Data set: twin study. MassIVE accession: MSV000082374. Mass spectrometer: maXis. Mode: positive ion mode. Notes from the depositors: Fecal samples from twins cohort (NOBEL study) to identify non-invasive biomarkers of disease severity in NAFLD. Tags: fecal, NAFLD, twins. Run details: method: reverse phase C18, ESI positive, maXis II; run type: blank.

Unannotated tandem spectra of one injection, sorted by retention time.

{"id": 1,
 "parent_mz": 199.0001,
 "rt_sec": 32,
 "msms": [[116.985, 26], [131.996, 19], [134.998, 30], [157.973, 26], [174.986, 24], [175.985, 100], [176.022, 25], [177.006, 29], [177.977, 20], [195.018, 30]]}

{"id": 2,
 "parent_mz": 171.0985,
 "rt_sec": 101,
 "msms": [[78.995, 10], [104.009, 6], [109.062, 11], [139.019, 20], [153.091, 9], [154.056, 12], [155.873, 6], [162.011, 10], [167.000, 11], [171.100, 100]]}

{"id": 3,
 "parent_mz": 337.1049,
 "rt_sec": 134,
 "msms": [[124.035, 10], [160.928, 11], [201.018, 9], [208.119, 11], [229.032, 9], [260.869, 10], [272.108, 11], [293.784, 14], [295.083, 9], [337.102, 100]]}

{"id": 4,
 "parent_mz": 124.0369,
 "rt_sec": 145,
 "msms": [[79.054, 10], [84.956, 7], [105.004, 14], [105.034, 12], [124.038, 100]]}

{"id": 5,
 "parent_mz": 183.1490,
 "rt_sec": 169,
 "msms": [[85.065, 7], [124.039, 5], [124.990, 3], [156.139, 100], [157.143, 14], [161.098, 6], [180.111, 4], [183.150, 72]]}

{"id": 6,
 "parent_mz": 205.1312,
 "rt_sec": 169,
 "msms": [[116.990, 6], [156.043, 6], [163.073, 5], [163.116, 6], [178.120, 44], [178.148, 10], [179.118, 6], [196.135, 6], [197.044, 6], [205.132, 100]]}

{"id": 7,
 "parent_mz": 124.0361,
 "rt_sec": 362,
 "msms": [[88.997, 7], [116.967, 9], [124.036, 100]]}

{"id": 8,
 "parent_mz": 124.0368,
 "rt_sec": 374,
 "msms": [[99.015, 13], [109.020, 8], [124.039, 100]]}

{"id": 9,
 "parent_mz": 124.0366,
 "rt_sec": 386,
 "msms": [[83.064, 18], [124.038, 100]]}

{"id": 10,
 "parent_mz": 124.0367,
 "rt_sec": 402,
 "msms": [[116.561, 7], [124.036, 100]]}

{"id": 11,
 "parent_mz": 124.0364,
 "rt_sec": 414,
 "msms": [[88.001, 21], [115.960, 12], [116.972, 9], [124.036, 100]]}

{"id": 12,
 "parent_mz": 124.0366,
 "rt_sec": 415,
 "msms": [[87.004, 9], [124.036, 100]]}

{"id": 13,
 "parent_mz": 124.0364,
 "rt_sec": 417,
 "msms": [[83.063, 48], [106.999, 48], [124.035, 100]]}

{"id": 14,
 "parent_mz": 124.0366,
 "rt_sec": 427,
 "msms": [[123.079, 4], [124.037, 42], [124.057, 14], [124.086, 100]]}

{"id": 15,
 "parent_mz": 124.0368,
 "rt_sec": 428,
 "msms": [[123.057, 6], [123.086, 12], [123.120, 11], [123.964, 8], [124.037, 41], [124.086, 100]]}

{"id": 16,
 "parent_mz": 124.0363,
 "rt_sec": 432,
 "msms": [[109.511, 32], [124.038, 100]]}

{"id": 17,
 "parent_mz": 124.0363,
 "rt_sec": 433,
 "msms": [[83.060, 46], [112.038, 24], [124.039, 100]]}

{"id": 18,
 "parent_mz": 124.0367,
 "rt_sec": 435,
 "msms": [[123.071, 10], [124.037, 91], [124.087, 100]]}

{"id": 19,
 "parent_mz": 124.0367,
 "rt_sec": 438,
 "msms": [[102.988, 15], [124.038, 100]]}

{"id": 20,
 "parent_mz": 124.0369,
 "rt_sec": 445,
 "msms": [[123.095, 15], [124.039, 28], [124.066, 8], [124.087, 100]]}

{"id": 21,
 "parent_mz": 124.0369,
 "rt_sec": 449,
 "msms": [[83.060, 40], [84.045, 22], [97.007, 10], [124.034, 100]]}

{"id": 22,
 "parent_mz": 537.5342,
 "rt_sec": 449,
 "msms": [[209.038, 3], [254.249, 3], [281.299, 37], [282.280, 100], [283.282, 9], [299.305, 61], [300.312, 16], [537.537, 59]]}

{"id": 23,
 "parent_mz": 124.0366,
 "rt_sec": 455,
 "msms": [[106.015, 28], [124.033, 100]]}

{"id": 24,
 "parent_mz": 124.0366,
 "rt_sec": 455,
 "msms": [[83.062, 16], [97.011, 19], [124.035, 100]]}

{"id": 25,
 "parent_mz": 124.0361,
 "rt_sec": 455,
 "msms": [[84.960, 12], [96.046, 15], [107.060, 24], [120.969, 13], [124.036, 100]]}

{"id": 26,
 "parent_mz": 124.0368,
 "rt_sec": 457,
 "msms": [[123.080, 11], [123.732, 7], [124.038, 34], [124.087, 100]]}

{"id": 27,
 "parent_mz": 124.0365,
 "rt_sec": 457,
 "msms": [[83.059, 15], [124.038, 100]]}

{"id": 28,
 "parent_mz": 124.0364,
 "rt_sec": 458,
 "msms": [[83.058, 100], [100.954, 100]]}

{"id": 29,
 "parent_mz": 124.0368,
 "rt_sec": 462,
 "msms": [[80.051, 32], [124.035, 100]]}

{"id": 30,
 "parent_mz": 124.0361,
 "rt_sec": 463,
 "msms": [[88.004, 43], [124.034, 100]]}
